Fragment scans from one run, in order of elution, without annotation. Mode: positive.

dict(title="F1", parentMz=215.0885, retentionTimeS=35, peaks=[(215.0900, 100), (207.0115, 7), (201.0058, 7), (191.0603, 8), (181.1142, 9), (179.0338, 7), (174.0447, 7), (163.1003, 10), (147.9957, 8), (137.1290, 8), (125.0684, 6), (116.0671, 8), (115.0394, 7), (114.9742, 8)])

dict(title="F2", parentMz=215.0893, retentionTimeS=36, peaks=[(215.0892, 100), (196.0937, 2), (171.0206, 2), (167.9896, 4), (155.9685, 2), (150.1394, 2), (126.0523, 2), (125.0577, 3), (121.0309, 2), (118.9673, 2), (116.0701, 3), (100.0760, 4), (86.0984, 3), (84.0687, 2)])

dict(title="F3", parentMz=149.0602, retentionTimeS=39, peaks=[(149.0619, 100), (138.9847, 5), (131.0511, 6), (130.0807, 5), (130.0112, 5), (126.0720, 7), (125.0261, 6), (121.9700, 4), (121.0251, 6), (105.0312, 8), (102.0573, 5), (99.0041, 7), (90.9509, 4), (84.9573, 6)])

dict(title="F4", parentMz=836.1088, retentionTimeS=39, peaks=[(730.6483, 5), (725.0306, 5), (724.1650, 5), (700.4828, 5), (660.1654, 4), (644.0105, 10), (625.9808, 5), (563.0864, 4), (555.5204, 4), (482.0525, 5), (418.0342, 5), (216.0903, 19), (215.0888, 100)])

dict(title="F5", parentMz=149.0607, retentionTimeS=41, peaks=[(149.0578, 100), (138.0315, 8), (131.0228, 6), (130.0016, 9), (126.9951, 7), (122.0178, 6), (115.0204, 7), (107.0496, 6), (105.0352, 6), (102.0544, 7), (95.0414, 11), (86.0071, 6), (84.0508, 8), (78.9944, 8)])

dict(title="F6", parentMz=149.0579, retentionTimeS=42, peaks=[(149.0599, 100), (134.0165, 7), (132.0050, 8), (130.0844, 11), (126.0157, 4), (122.0188, 4), (112.9529, 4), (110.0720, 6), (105.0322, 14), (99.0023, 4), (89.0568, 4), (84.9600, 13), (84.0439, 6)])

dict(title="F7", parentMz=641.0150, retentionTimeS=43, peaks=[(641.0086, 63), (602.0167, 100), (528.2361, 58), (524.0566, 40), (519.9954, 64), (507.2280, 73), (413.8761, 43), (401.8742, 54), (389.9857, 51), (385.0313, 45), (331.0671, 42), (277.1539, 58), (247.9322, 40), (221.0327, 40)])

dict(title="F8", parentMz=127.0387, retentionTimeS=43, peaks=[(127.0390, 100), (125.0135, 5), (113.0439, 4), (102.9684, 11), (97.0627, 4), (84.9601, 33), (81.0451, 5)])

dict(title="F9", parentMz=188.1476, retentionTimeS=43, peaks=[(188.1467, 7), (181.9531, 12), (179.1138, 6), (169.1269, 8), (162.0091, 6), (145.9277, 6), (145.1342, 100), (132.1180, 7), (130.1395, 5), (128.1056, 60), (127.1255, 11), (118.9456, 7), (86.0951, 24), (84.0768, 5)])

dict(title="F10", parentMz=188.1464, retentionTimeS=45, peaks=[(188.1484, 23), (181.9468, 7), (180.0245, 7), (169.1320, 11), (163.9369, 12), (145.1324, 100), (145.0924, 7), (143.9930, 6), (131.1199, 11), (128.1057, 81), (114.0919, 6), (103.1257, 7), (95.0815, 6), (86.0956, 43)])

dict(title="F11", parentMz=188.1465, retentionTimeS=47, peaks=[(188.1457, 15), (181.9488, 6), (177.0158, 6), (170.0599, 15), (166.0571, 5), (165.0166, 4), (146.1345, 9), (145.1338, 100), (138.9868, 4), (129.1104, 7), (128.1055, 23), (116.0082, 5), (114.9610, 4), (86.0967, 25)])

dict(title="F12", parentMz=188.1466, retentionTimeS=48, peaks=[(188.1428, 16), (181.9512, 11), (171.0597, 8), (170.1483, 8), (170.0629, 6), (169.1330, 7), (146.1380, 10), (146.0615, 5), (145.1328, 100), (140.0514, 6), (128.1063, 58), (127.1153, 5), (87.1020, 5), (86.0952, 36)])

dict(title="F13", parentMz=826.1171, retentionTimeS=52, peaks=[(644.0127, 5), (623.0271, 8), (622.0280, 100), (558.0206, 4), (540.0032, 6), (289.9400, 5), (245.9372, 5), (205.0962, 21), (205.0601, 6), (203.0499, 6), (188.0703, 21), (146.0587, 5)])

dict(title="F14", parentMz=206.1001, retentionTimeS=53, peaks=[(189.0726, 10), (188.0705, 100), (159.0914, 9), (147.0627, 5), (146.0596, 41), (144.0799, 10), (132.0807, 5), (118.0643, 10)])

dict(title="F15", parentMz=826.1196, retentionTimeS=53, peaks=[(623.0311, 16), (622.0292, 100), (540.0068, 8), (205.0968, 27), (188.0718, 24), (146.0608, 7)])

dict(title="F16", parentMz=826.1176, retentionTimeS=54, peaks=[(623.0344, 13), (622.0289, 100), (540.0045, 4), (205.0968, 23), (188.0711, 22)])

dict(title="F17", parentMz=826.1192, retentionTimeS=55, peaks=[(623.0314, 14), (622.0286, 100), (540.0076, 8), (205.0976, 25), (188.0704, 25), (146.0602, 5)])

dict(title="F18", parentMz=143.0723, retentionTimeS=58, peaks=[(143.0721, 100), (119.9590, 9), (117.0686, 11), (116.0659, 10), (115.0546, 34), (110.0663, 13), (97.9689, 13), (90.0493, 13), (84.9570, 9), (80.9470, 10)])

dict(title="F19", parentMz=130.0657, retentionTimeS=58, peaks=[(130.0634, 100), (117.0483, 9), (115.0554, 9), (114.0890, 5), (107.8885, 4), (106.9654, 9), (105.0458, 4), (75.0148, 5)])

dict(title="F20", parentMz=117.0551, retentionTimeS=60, peaks=[(117.0568, 100), (114.0183, 16)])

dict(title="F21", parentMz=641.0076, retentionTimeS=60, peaks=[(631.6653, 70), (622.0352, 100), (602.0281, 67), (488.9572, 75), (474.1070, 57), (464.5524, 57), (419.0502, 80), (414.9655, 57), (369.0823, 72), (366.0009, 60), (324.0077, 72), (269.0870, 60), (203.9902, 57), (179.0021, 87)])

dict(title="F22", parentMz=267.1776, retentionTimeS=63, peaks=[(251.1451, 17), (250.1426, 78), (243.0059, 8), (230.0495, 5), (180.0968, 7), (179.0686, 25), (179.0307, 5), (178.0851, 5), (174.0544, 6), (159.1204, 5), (139.0632, 5), (138.0639, 7), (137.0584, 100), (89.1098, 5)])

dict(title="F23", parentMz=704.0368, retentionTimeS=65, peaks=[(677.9925, 17), (645.4126, 10), (645.0115, 9), (644.0096, 100), (602.0267, 39), (407.0095, 11), (365.0315, 11), (338.1021, 13), (272.8415, 10), (254.9456, 10), (214.0663, 9), (208.0261, 11), (188.0329, 10), (82.9453, 10)])

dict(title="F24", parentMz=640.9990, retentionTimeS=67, peaks=[(641.0046, 100), (603.0084, 50), (602.1109, 74), (602.0321, 52), (562.0183, 45), (478.8840, 43), (476.4201, 52), (374.0350, 45), (342.9865, 41), (339.0282, 57), (266.0530, 60), (237.9742, 50), (183.9612, 41), (119.9862, 52)])

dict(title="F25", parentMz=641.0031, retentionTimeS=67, peaks=[(641.0065, 100), (602.0177, 64), (545.0017, 29), (534.6556, 43), (476.0624, 23), (397.4197, 22), (373.9659, 23), (310.9272, 25), (290.9277, 24), (241.9473, 28), (227.0748, 22), (186.0083, 24), (138.0563, 26), (90.9785, 21)])

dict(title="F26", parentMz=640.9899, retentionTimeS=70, peaks=[(640.9954, 100), (603.0357, 28), (602.0234, 22), (594.9023, 30), (506.4582, 21), (490.1195, 19), (345.1865, 23), (300.8291, 22), (246.9221, 19), (240.9672, 28), (209.1036, 25), (204.9736, 28), (163.0403, 21), (125.9932, 24)])

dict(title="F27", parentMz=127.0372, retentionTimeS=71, peaks=[(127.0391, 100), (125.0782, 7), (102.9722, 11), (85.9649, 6), (84.9586, 65)])

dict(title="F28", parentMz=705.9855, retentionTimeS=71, peaks=[(705.9791, 13), (645.0131, 25), (644.0091, 100), (643.9359, 13), (623.0249, 11), (622.0338, 13), (602.0216, 19), (582.0226, 9), (554.9684, 8), (545.1331, 11), (501.9857, 9), (451.1163, 10), (184.9631, 8), (89.1068, 12)])

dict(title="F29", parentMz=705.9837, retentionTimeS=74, peaks=[(705.9889, 18), (645.0241, 8), (644.0063, 100), (643.9523, 14), (640.9053, 8), (613.4499, 7), (603.0544, 9), (602.0244, 8), (582.0070, 8), (540.0249, 8), (425.2835, 8), (297.9706, 7), (246.9254, 7), (127.0860, 7)])

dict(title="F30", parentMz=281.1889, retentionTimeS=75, peaks=[(281.1894, 100), (277.0533, 12), (264.1593, 13), (264.1197, 8), (263.2338, 18), (262.9562, 8), (216.0695, 13), (204.1825, 10), (178.9763, 10), (142.8857, 10), (137.0592, 16), (133.0316, 8), (97.1031, 8), (86.0953, 23)])

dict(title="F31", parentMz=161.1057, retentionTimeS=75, peaks=[(161.1043, 13), (155.0633, 5), (152.9835, 9), (148.0239, 11), (145.0905, 10), (144.8487, 7), (144.0824, 100), (144.0453, 8), (143.0763, 16), (137.0597, 7), (125.0588, 8), (99.0408, 9), (97.9680, 7), (76.0380, 11)])

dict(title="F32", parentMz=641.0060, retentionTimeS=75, peaks=[(637.9890, 100), (602.0394, 98), (602.0059, 80), (582.0062, 53), (529.7757, 53), (509.6947, 60), (494.4504, 69), (369.3425, 67), (293.0004, 53), (290.9225, 64), (290.0687, 84), (269.9867, 58), (234.0365, 53), (120.9872, 60)])

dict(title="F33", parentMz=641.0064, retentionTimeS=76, peaks=[(641.0046, 100), (602.0163, 43), (579.4015, 22), (562.0060, 23), (526.6467, 17), (519.9388, 24), (427.9004, 17), (392.9824, 17), (392.9353, 19), (384.9648, 17), (297.1385, 23), (239.9954, 21), (225.0389, 24), (114.9809, 21)])

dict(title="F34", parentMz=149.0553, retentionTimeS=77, peaks=[(149.0588, 100), (136.9508, 8), (132.0020, 8), (126.9724, 10), (122.0692, 7), (121.9974, 5), (105.0308, 25), (84.9619, 8), (77.0395, 6)])

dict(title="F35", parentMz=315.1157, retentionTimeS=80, peaks=[(313.1322, 5), (303.1829, 5), (277.2209, 5), (219.0096, 11), (217.1182, 5), (216.8579, 5), (209.9748, 5), (152.9875, 6), (151.0666, 5), (150.0686, 16), (149.0612, 100), (141.0629, 6), (122.0745, 7), (105.0325, 15)])

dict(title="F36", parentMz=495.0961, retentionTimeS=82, peaks=[(384.0724, 6), (363.0556, 11), (362.0670, 15), (361.0600, 100), (331.2145, 8), (323.0468, 9), (264.0548, 5), (260.1367, 6), (256.9816, 7), (247.0223, 6), (245.0320, 43), (227.0200, 8), (219.0508, 9), (218.0122, 6)])

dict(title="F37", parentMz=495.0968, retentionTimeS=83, peaks=[(447.2552, 8), (363.0735, 8), (362.0669, 12), (361.0603, 100), (344.9611, 6), (343.0473, 19), (337.0954, 8), (259.0161, 7), (246.0302, 11), (245.0334, 23), (209.0094, 8), (183.0363, 9), (179.0019, 7), (155.0674, 6)])

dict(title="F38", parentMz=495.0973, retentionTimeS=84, peaks=[(362.0594, 11), (361.0598, 100), (361.0228, 6), (343.0599, 5), (343.0042, 7), (245.0305, 44), (227.0215, 23), (214.0130, 5), (207.9947, 5), (203.9028, 5), (201.0471, 15), (183.0362, 5), (147.0138, 9), (107.0484, 7)])

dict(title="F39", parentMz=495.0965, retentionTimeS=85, peaks=[(493.2229, 4), (383.9388, 4), (362.0609, 13), (361.0604, 100), (343.0465, 10), (270.9571, 5), (263.0446, 4), (245.0328, 16), (219.0529, 5), (209.0144, 8)])

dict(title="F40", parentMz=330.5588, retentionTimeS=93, peaks=[(306.0355, 9), (282.0292, 27), (264.0152, 14), (254.0330, 10), (251.0900, 10), (238.0363, 23), (208.0585, 13), (192.0323, 19), (177.0212, 6), (162.0529, 21), (151.0988, 7), (150.0624, 7), (149.0588, 100), (105.0184, 8)])

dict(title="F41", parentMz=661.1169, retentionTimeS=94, peaks=[(638.9833, 9), (622.0237, 9), (481.0214, 10), (471.0655, 46), (471.0233, 14), (455.0730, 18), (454.0693, 20), (453.0601, 100), (395.9641, 9), (322.7558, 9), (300.0378, 11), (282.0302, 49), (246.0058, 16), (238.0368, 16)])

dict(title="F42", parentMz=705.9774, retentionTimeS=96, peaks=[(705.9769, 29), (703.2025, 10), (645.0108, 24), (644.0052, 100), (643.9490, 10), (622.0214, 14), (621.8886, 9), (483.2638, 10), (449.9562, 10), (435.4732, 10), (398.0911, 11), (363.9319, 10), (360.0012, 12), (140.0681, 9)])

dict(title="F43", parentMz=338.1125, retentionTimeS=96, peaks=[(338.1108, 100), (336.1683, 8), (331.1164, 13), (300.0423, 14), (297.0322, 9), (293.0638, 12), (246.0018, 8), (236.0386, 8), (233.0932, 10), (179.0032, 8), (162.0454, 9), (158.0767, 9), (130.0629, 8), (129.9545, 10)])

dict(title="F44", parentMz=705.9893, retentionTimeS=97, peaks=[(705.9838, 36), (644.9918, 11), (644.0077, 100), (622.0163, 12), (614.0782, 10), (602.9550, 10), (600.2292, 9), (588.1516, 9), (582.0337, 12), (519.9925, 11), (330.9109, 10), (302.0023, 11), (267.0164, 15), (255.9331, 10)])

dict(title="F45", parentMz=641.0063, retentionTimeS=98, peaks=[(641.0065, 100), (631.0173, 20), (623.0447, 21), (603.0248, 18), (602.0224, 48), (597.9860, 20), (589.8350, 18), (559.4417, 19), (517.9200, 25), (457.2095, 21), (382.0847, 18), (353.8736, 18), (337.0544, 20), (302.3590, 18)])

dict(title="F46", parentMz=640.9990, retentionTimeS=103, peaks=[(640.9991, 100), (603.0311, 13), (602.7276, 14), (602.0282, 34), (562.0135, 19), (541.7658, 12), (461.0329, 11), (455.9926, 14), (409.0625, 10), (373.9760, 15), (313.9445, 10), (247.9836, 10), (247.9336, 17), (247.1013, 11)])

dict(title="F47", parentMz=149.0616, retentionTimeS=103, peaks=[(149.0598, 100), (140.0293, 7), (137.0238, 8), (135.0431, 12), (132.0050, 6), (130.0816, 6), (126.1195, 6), (120.0206, 5), (116.9793, 6), (105.0337, 36), (90.9466, 5)])

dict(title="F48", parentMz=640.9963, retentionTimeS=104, peaks=[(641.0027, 74), (603.0201, 57), (602.0187, 100), (586.3951, 33), (543.2645, 24), (498.5397, 22), (498.0580, 25), (494.1303, 22), (453.9487, 31), (435.8811, 26), (408.4537, 28), (401.9760, 25), (334.8815, 28), (227.9467, 27)])

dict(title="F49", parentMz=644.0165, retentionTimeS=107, peaks=[(644.0095, 100), (641.0032, 14), (622.0503, 7), (602.0196, 11), (597.9462, 3), (562.8796, 3), (508.0999, 3), (428.1019, 3), (397.9801, 3), (334.0002, 4), (329.9472, 4), (198.0112, 3), (191.0172, 4), (167.9382, 3)])

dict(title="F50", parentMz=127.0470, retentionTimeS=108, peaks=[(109.0249, 10), (108.0424, 36), (90.0176, 22), (84.9590, 100), (81.0173, 12)])

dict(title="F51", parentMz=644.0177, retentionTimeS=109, peaks=[(644.0108, 100), (641.4727, 3), (641.0082, 17), (603.0192, 5), (602.0193, 9), (582.0251, 4), (521.2010, 3), (518.0045, 3), (472.4185, 3), (394.9339, 3), (389.0852, 4), (382.9404, 3), (304.1575, 3), (232.9187, 3)])

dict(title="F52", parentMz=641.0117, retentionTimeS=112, peaks=[(638.9415, 44), (603.0491, 40), (602.0186, 100), (601.9670, 27), (568.0411, 33), (473.5199, 30), (455.9969, 30), (444.1410, 35), (390.2050, 38), (342.2461, 29), (327.0156, 26), (212.9167, 30), (210.9199, 31), (126.0931, 26)])

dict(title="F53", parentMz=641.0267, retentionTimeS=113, peaks=[(638.2534, 47), (622.0305, 36), (602.0256, 100), (597.9432, 32), (579.7876, 36), (558.0297, 38), (498.9792, 47), (494.0334, 64), (474.0642, 31), (355.8963, 28), (339.1131, 40), (323.0393, 28), (237.0391, 28), (168.0470, 30)])

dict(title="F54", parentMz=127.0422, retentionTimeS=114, peaks=[(112.0342, 17), (109.0605, 16), (102.9706, 23), (84.9599, 100), (84.0430, 12), (82.0661, 10)])

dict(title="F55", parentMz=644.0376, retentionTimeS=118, peaks=[(641.5068, 41), (641.0053, 100), (640.8029, 22), (622.0296, 22), (603.0383, 24), (602.0316, 41), (601.9814, 29), (460.1386, 24), (334.1024, 22), (308.9334, 23), (290.9116, 22), (274.9337, 19), (263.9521, 21), (252.9722, 25)])

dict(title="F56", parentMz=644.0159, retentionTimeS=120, peaks=[(644.0108, 100), (642.0106, 2), (641.5074, 3), (641.2221, 2), (641.0034, 11), (602.0208, 7), (554.6179, 2), (550.5815, 2), (522.7294, 2), (496.1238, 1), (455.9752, 2), (453.4977, 1), (295.9830, 2), (269.8846, 2)])

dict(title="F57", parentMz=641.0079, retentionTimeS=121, peaks=[(640.9987, 100), (617.9588, 69), (602.0286, 85), (510.8392, 51), (510.5522, 47), (493.5482, 49), (480.5514, 49), (396.0081, 46), (369.0265, 66), (331.2056, 54), (292.9825, 53), (283.1088, 46), (210.9272, 47), (181.9451, 44)])

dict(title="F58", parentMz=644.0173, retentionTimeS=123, peaks=[(644.0103, 100), (641.5141, 5), (641.0010, 16), (639.9907, 3), (602.0248, 11), (601.9357, 3), (479.8777, 2), (455.9975, 2), (455.1631, 2), (425.9686, 2), (384.7214, 2), (351.9835, 3), (268.9205, 2), (218.0271, 2)])

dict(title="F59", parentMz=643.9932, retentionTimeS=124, peaks=[(641.4840, 60), (640.9928, 100), (602.0360, 70), (598.4459, 49), (561.9963, 46), (525.0603, 47), (524.4714, 44), (518.0032, 44), (420.8483, 47), (402.1808, 44), (265.9474, 47), (226.9113, 44), (209.0569, 44), (189.0075, 41)])

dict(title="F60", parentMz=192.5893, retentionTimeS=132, peaks=[(175.0583, 6), (174.0506, 14), (147.0644, 10), (146.0596, 100), (132.0462, 6), (128.0494, 13)])

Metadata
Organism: Homo sapiens
Instrument: impact
Sample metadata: method: C18 reverse phase, ESI positive, Maxis Impact HD; material: feces; extract: ethanol-water (9:1); clinical group: healthy; time: day 2
Dataset: Malawi Legume Study
Accession: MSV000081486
